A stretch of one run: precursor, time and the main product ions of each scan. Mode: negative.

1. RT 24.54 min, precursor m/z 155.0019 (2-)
peaks = [(54.3477, 168), (57.2739, 178), (66.2635, 185), (66.7538, 179), (78.9587, 346), (89.5003, 225), (96.9697, 1000), (98.4749, 217), (106.7836, 203), (113.0609, 396), (113.4292, 222), (121.6250, 216), (126.3076, 223), (132.7790, 212), (139.8922, 449), (151.7160, 213)]

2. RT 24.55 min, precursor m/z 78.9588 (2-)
peaks = [(63.9619, 5), (78.9588, 1000)]

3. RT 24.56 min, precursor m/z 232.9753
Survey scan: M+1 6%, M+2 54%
peaks = [(59.0133, 1000), (188.9857, 62)]

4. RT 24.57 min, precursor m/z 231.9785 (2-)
peaks = [(59.0133, 1000), (187.9889, 89)]

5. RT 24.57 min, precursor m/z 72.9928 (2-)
peaks = [(53.5201, 11), (61.8074, 12), (64.2588, 12), (70.0466, 13), (72.9927, 1000), (76.3355, 12)]

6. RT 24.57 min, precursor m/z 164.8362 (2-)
peaks = [(118.8992, 18), (122.8941, 7), (164.8362, 1000)]

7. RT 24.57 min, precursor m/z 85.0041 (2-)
peaks = [(50.4056, 9), (51.1407, 10), (51.6627, 9), (52.3036, 11), (53.5773, 10), (54.5875, 10), (57.9929, 108), (67.3964, 11), (70.9340, 10), (70.9783, 11), (71.1356, 10), (72.6690, 12), (85.0042, 1000), (102.5477, 12), (104.4390, 10), (104.6254, 10)]

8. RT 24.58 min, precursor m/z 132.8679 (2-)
peaks = [(59.0133, 7), (71.0135, 119), (72.9927, 28), (89.0243, 19), (91.6323, 8), (115.0037, 268), (132.8680, 1000)]

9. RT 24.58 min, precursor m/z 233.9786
peaks = [(59.0133, 1000), (60.0167, 328), (189.9886, 51)]

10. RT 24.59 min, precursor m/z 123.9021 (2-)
peaks = [(61.2558, 9), (68.0969, 9), (72.5007, 9), (75.5266, 10), (75.7854, 10), (81.4885, 10), (81.8182, 10), (82.4801, 11), (90.1870, 10), (95.8851, 10), (115.1660, 10), (116.9607, 10), (123.9021, 1000)]

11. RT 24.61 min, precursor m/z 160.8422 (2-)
peaks = [(145.8909, 8), (160.8423, 1000)]

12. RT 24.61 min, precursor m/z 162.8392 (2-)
peaks = [(162.8393, 1000), (162.8935, 31), (162.9163, 6)]

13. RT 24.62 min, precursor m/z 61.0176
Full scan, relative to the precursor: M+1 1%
peaks = [(60.9881, 67), (60.9926, 34), (61.0176, 1000)]

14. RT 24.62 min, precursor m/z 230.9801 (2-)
peaks = [(59.0133, 1000), (186.9904, 72)]

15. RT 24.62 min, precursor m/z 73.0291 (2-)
peaks = [(58.5215, 12), (59.6831, 10), (62.1490, 9), (66.0723, 10), (73.0291, 1000), (89.9418, 10)]

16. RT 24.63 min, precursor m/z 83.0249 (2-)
peaks = [(51.9248, 38), (65.0140, 88), (69.4104, 51), (74.2565, 45), (83.0249, 1000), (85.8570, 43), (91.6213, 47), (97.4391, 58), (102.8183, 41)]

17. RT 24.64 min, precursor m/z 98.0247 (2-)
peaks = [(65.3437, 6), (71.0134, 10), (72.0119, 6), (91.4399, 6), (93.8747, 7), (98.0247, 1000), (99.7998, 6), (106.3793, 6), (106.3828, 7), (110.3872, 6), (115.7814, 7), (116.5574, 7), (116.7534, 6), (119.4592, 6)]

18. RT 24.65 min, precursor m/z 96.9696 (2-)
peaks = [(78.9588, 1000), (96.9696, 233)]

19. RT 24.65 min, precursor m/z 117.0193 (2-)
peaks = [(59.0133, 28), (71.0498, 21), (73.0291, 1000), (99.0088, 89), (117.0194, 275)]

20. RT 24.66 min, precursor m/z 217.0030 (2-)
peaks = [(59.0133, 1000), (174.9926, 448), (217.0033, 100)]

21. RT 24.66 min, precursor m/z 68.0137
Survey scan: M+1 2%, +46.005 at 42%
peaks = [(50.0030, 520), (65.9981, 27), (68.0137, 1000)]

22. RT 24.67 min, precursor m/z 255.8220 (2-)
peaks = [(78.9587, 24), (217.8503, 20), (219.8456, 1000)]

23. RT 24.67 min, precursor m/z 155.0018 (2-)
peaks = [(51.6108, 135), (52.1966, 122), (59.5565, 122), (60.1463, 124), (62.7037, 149), (67.3646, 170), (78.9587, 291), (80.3665, 140), (88.5251, 163), (90.4429, 151), (96.9698, 192), (108.9217, 145), (113.0607, 173), (139.8921, 1000), (144.1023, 185)]

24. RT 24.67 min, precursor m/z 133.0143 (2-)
peaks = [(59.0132, 59), (71.0135, 436), (72.9927, 119), (88.9542, 26), (89.0242, 79), (115.0037, 1000), (133.0143, 446)]

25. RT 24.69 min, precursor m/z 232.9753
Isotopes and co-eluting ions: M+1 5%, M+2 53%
peaks = [(59.0133, 1000), (188.9857, 68)]

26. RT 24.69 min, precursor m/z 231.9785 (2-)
peaks = [(59.0133, 1000), (187.9888, 81)]

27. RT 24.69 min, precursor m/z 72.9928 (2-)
peaks = [(53.9292, 11), (54.0442, 9), (54.5974, 9), (55.0326, 9), (59.5611, 9), (64.4567, 11), (72.9928, 1000), (78.5695, 12), (81.8559, 12), (88.3510, 12)]

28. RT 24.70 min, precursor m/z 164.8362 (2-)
peaks = [(118.8994, 5), (122.8946, 6), (164.8363, 1000)]

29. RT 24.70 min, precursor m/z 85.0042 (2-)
peaks = [(50.2644, 11), (57.9929, 81), (68.3208, 13), (70.5606, 12), (85.0042, 1000), (88.8060, 14), (96.5371, 14), (101.3581, 14), (104.1491, 14)]

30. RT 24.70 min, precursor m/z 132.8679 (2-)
peaks = [(59.0133, 16), (71.0135, 151), (72.9929, 35), (75.0085, 9), (89.0242, 21), (91.6325, 11), (115.0037, 387), (132.8680, 1000)]

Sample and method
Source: Mus musculus
Acquired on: Thermo Exactive Plus Orbitrap
Method: HILIC, negative mode
Time: 9 h
Genotype: wild type
Treatment: cystine starvation
Material: bone marrow-derived macrophages
Sample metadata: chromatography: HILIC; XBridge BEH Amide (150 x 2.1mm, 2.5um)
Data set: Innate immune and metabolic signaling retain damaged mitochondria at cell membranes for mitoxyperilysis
